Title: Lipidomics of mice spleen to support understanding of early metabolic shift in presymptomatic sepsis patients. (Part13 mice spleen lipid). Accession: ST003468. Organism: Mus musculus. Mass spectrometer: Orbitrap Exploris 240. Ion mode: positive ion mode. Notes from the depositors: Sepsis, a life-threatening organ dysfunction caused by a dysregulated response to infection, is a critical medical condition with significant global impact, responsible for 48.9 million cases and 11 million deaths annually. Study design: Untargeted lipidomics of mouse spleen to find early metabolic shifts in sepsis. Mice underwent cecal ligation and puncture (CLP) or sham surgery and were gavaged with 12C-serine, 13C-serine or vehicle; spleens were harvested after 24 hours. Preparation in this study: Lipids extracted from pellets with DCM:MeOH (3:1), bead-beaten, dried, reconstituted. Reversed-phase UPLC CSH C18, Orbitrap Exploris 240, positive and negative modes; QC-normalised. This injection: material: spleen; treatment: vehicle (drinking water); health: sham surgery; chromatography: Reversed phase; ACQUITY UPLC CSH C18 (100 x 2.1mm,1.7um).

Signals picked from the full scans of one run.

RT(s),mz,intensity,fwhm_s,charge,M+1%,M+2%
177,577.126,2.8e6,5,-,-,-
177,248.059,1.8e6,5,-,-,-
177,642.210,3.8e6,5,-,-,-
177,653.122,2.1e6,6,-,-,-
177,207.033,1.7e6,6,-,-,-
178,643.211,3.4e6,5,1,53,-
180,514.390,6.5e5,3,-,-,-
181,367.227,1.9e6,3,1,30,-
181,312.362,1.0e6,4,-,-,-
182,746.596,1.5e6,3,-,-,-
182,310.310,9.6e5,3,-,-,-
182,681.497,7.5e5,3,2,72,-
182,560.386,6.1e5,5,1,41,-
182,742.637,6.1e5,2,-,-,-
182,579.105,5.8e5,3,1,49,-
182,515.329,4.0e6,4,1,36,6
182,588.418,3.9e6,4,1,40,8
182,763.566,1.6e6,3,1,51,-
182,443.268,1.5e6,3,-,-,-
182,371.241,6.9e5,5,-,-,-
182,764.160,6.3e5,5,1,66,-
182,790.559,6.2e5,4,1,48,-
182,597.117,5.6e5,5,-,-,-
182,532.355,5.5e5,3,-,-,-
182,574.402,3.4e5,4,-,-,-
182,511.255,3.3e5,3,-,-,-
183,614.142,3.6e6,5,1,49,44
183,214.918,7.2e5,5,-,-,-
183,537.310,5.9e5,3,1,54,-
183,255.944,4.8e5,3,-,-,-
183,210.110,4.6e5,3,-,-,-
183,232.928,3.9e5,3,-,-,-
183,300.145,3.7e5,20,-,-,-
183,411.243,3.5e5,4,-,-,-
183,830.555,3.5e5,3,-,-,-
183,497.318,3.4e5,3,-,-,-
184,659.482,6.2e5,4,2,90,-
186,688.162,1.0e6,5,1,68,48
186,671.135,7.5e5,4,1,60,47
186,637.468,7.6e5,3,2,77,-
187,319.263,4.0e5,4,1,28,-
188,764.159,1.2e6,3,1,61,57
188,615.456,7.1e5,4,2,82,-
188,788.543,3.8e5,14,1,54,-
188,653.536,4.0e5,3,-,-,-
188,675.517,3.8e5,4,-,-,-
188,828.539,3.5e5,5,1,49,-
189,853.539,7.9e5,5,1,45,-
189,768.578,6.8e5,5,-,-,-
189,763.053,5.9e5,3,1,48,-
189,517.344,5.3e5,4,1,32,-
189,507.365,4.6e5,4,1,27,-
189,785.548,4.3e5,5,-,-,-
189,869.563,4.3e5,3,1,47,-
190,443.268,3.8e6,6,1,23,4
190,736.597,3.7e6,3,2,93,-
190,763.566,3.1e6,6,1,49,17
190,341.305,2.8e6,4,1,20,-
190,359.316,2.8e6,5,1,25,3
190,746.595,2.4e6,6,-,-,-
190,791.548,2.3e6,3,1,45,35
190,770.535,2.2e6,4,1,43,12
190,818.566,2.0e6,3,1,52,-
190,397.272,1.7e6,4,1,26,-
190,741.583,1.6e6,4,1,48,15
190,741.092,1.2e6,3,-,-,-
190,1121.866,1.1e6,3,1,66,-
190,785.599,9.6e5,4,1,48,27
190,760.647,7.2e5,5,1,72,-
190,762.570,6.9e5,6,-,-,-
190,427.290,6.1e5,5,1,36,-
190,370.368,6.0e5,3,1,20,-
190,376.342,4.4e5,5,-,-,-
190,460.259,4.2e5,3,-,-,-
190,854.488,4.1e5,5,1,49,-
190,805.566,3.9e5,3,-,-,-
190,1037.827,3.9e5,3,-,-,-
190,825.535,3.6e5,4,1,42,-
190,549.957,3.5e5,3,-,-,-
190,741.640,3.3e6,5,-,-,-
190,769.575,2.6e6,5,1,48,11
190,503.329,8.2e5,3,1,33,-
190,525.310,3.4e5,3,-,-,-
190,816.575,3.4e5,6,-,-,-
191,690.139,1.8e6,4,1,62,51
191,371.240,7.5e5,7,-,-,-
191,593.442,4.6e5,5,2,85,-
191,846.551,3.8e5,5,1,35,-
192,511.257,8.8e5,8,-,-,-
192,814.560,4.2e5,5,1,53,-
192,528.428,4.1e5,5,-,-,-
192,373.081,3.8e5,3,-,-,-
192,336.326,1.6e6,3,1,21,-
192,597.116,7.3e5,3,1,52,32
192,533.381,4.9e5,6,-,-,-
192,797.702,3.8e5,3,-,-,-
193,770.668,1.3e6,3,1,40,-
193,798.699,1.3e6,4,1,49,-
193,571.429,5.8e5,4,2,58,-
193,642.175,5.4e5,3,-,-,-
193,784.685,5.2e5,3,-,-,-
193,579.106,4.7e5,7,1,61,-
193,716.401,4.1e5,5,1,65,-
194,593.158,2.0e6,5,1,53,39
194,772.464,6.7e5,4,1,68,34
194,656.191,3.7e5,4,-,-,-
194,505.178,2.8e6,3,1,37,25
194,449.115,2.2e6,3,1,23,-
194,564.251,1.2e6,3,1,49,27
194,549.416,6.8e5,4,2,90,-
194,359.028,5.9e5,5,-,-,-
194,379.282,5.4e5,3,-,-,-
194,543.133,4.2e5,3,1,42,-
194,357.300,3.5e5,4,-,-,-
195,202.078,2.9e6,5,1,9,-
195,632.170,1.6e6,3,1,39,-
195,635.129,1.4e6,4,1,44,38
195,658.203,1.3e6,4,1,64,47
195,672.218,8.3e5,3,1,67,44
195,686.235,8.1e5,4,1,64,41
195,324.362,8.0e5,5,1,21,-
195,403.278,7.0e5,5,1,29,-
195,651.101,5.6e5,3,1,50,-
195,523.096,4.7e5,4,1,37,-
195,526.431,4.0e5,41,-,-,-
195,630.172,2.9e6,3,-,-,-
195,391.284,2.2e6,3,1,22,-
195,631.174,1.9e6,3,-,-,-
195,464.374,1.5e6,3,1,33,-
195,413.266,1.4e6,3,-,-,-
195,595.134,4.8e5,3,-,-,-
195,450.357,4.3e5,3,-,-,-
195,596.136,3.3e5,2,-,-,-
196,447.099,3.1e6,3,1,39,29
196,415.037,9.9e5,3,1,33,24
196,537.148,8.7e5,5,-,-,-
196,436.342,7.4e5,4,1,29,-
196,538.149,5.1e5,5,-,-,-
196,425.305,4.9e5,4,-,-,-
196,539.146,3.7e5,4,-,-,-
197,582.207,3.7e6,3,1,52,26
197,503.108,3.1e6,4,1,50,33
197,559.131,2.0e6,3,1,45,38
197,575.105,1.7e6,3,1,48,39
197,596.223,1.1e6,5,1,45,38
197,527.403,4.8e5,4,2,56,-
197,431.068,4.6e5,4,1,33,29
197,524.129,3.0e6,4,1,48,38
197,507.103,2.1e6,4,1,52,32
197,778.211,1.8e6,4,1,65,57
197,656.226,1.5e6,4,-,-,-
197,657.227,1.1e6,4,1,49,21
197,505.085,5.3e5,4,-,-,-
198,568.192,1.9e6,3,1,52,33
198,521.117,1.3e6,4,1,47,35
198,470.421,8.8e5,3,1,25,-
198,632.194,4.7e5,6,1,29,-
198,649.125,4.4e5,6,1,66,49
199,764.160,4.8e5,4,1,54,53
199,689.162,4.7e5,6,-,-,-
199,633.150,3.7e5,6,-,-,-
199,690.161,3.4e5,5,1,50,-
200,409.272,2.8e6,3,1,20,7
200,430.389,2.1e6,5,1,26,4
200,241.180,1.1e6,3,-,-,-
200,763.606,9.4e5,3,1,48,-
200,388.342,8.6e5,3,1,27,-
200,841.159,5.1e5,4,1,78,36
201,416.374,3.3e6,5,1,26,4
201,593.158,1.6e6,4,1,53,36
201,840.159,5.8e5,4,-,-,-
201,602.432,4.3e5,3,1,38,-
201,529.345,4.0e5,3,1,40,-
202,588.447,8.4e5,3,1,36,-
202,593.403,5.0e5,3,1,35,-
202,690.139,3.8e5,3,1,70,48
203,644.512,4.8e5,3,1,30,-
204,778.211,9.6e5,5,1,69,64
204,524.130,6.1e5,3,1,49,-
205,452.446,1.9e6,4,1,33,5
206,506.209,6.1e5,3,1,44,28
206,340.285,5.4e5,4,2,31,-
206,499.107,5.3e5,4,1,45,30
206,679.562,3.4e5,4,1,46,-
207,297.082,3.0e6,4,-,-,-
207,355.070,2.1e6,4,1,32,18
207,299.062,1.6e6,5,-,-,-
207,461.151,8.2e5,4,1,48,26
207,298.082,6.9e5,4,-,-,-
207,281.051,5.5e5,4,-,-,-
207,299.078,4.9e5,4,-,-,-
207,482.173,4.5e5,3,-,-,-
207,221.084,3.7e5,4,-,-,-
207,239.095,3.7e5,4,-,-,-
207,300.061,3.4e5,5,-,-,-
207,593.158,2.1e6,4,1,53,-
207,656.226,2.1e6,4,1,62,-
207,431.068,1.8e6,4,1,41,26
207,670.242,1.0e6,4,1,63,-
207,611.168,8.9e5,4,1,56,34
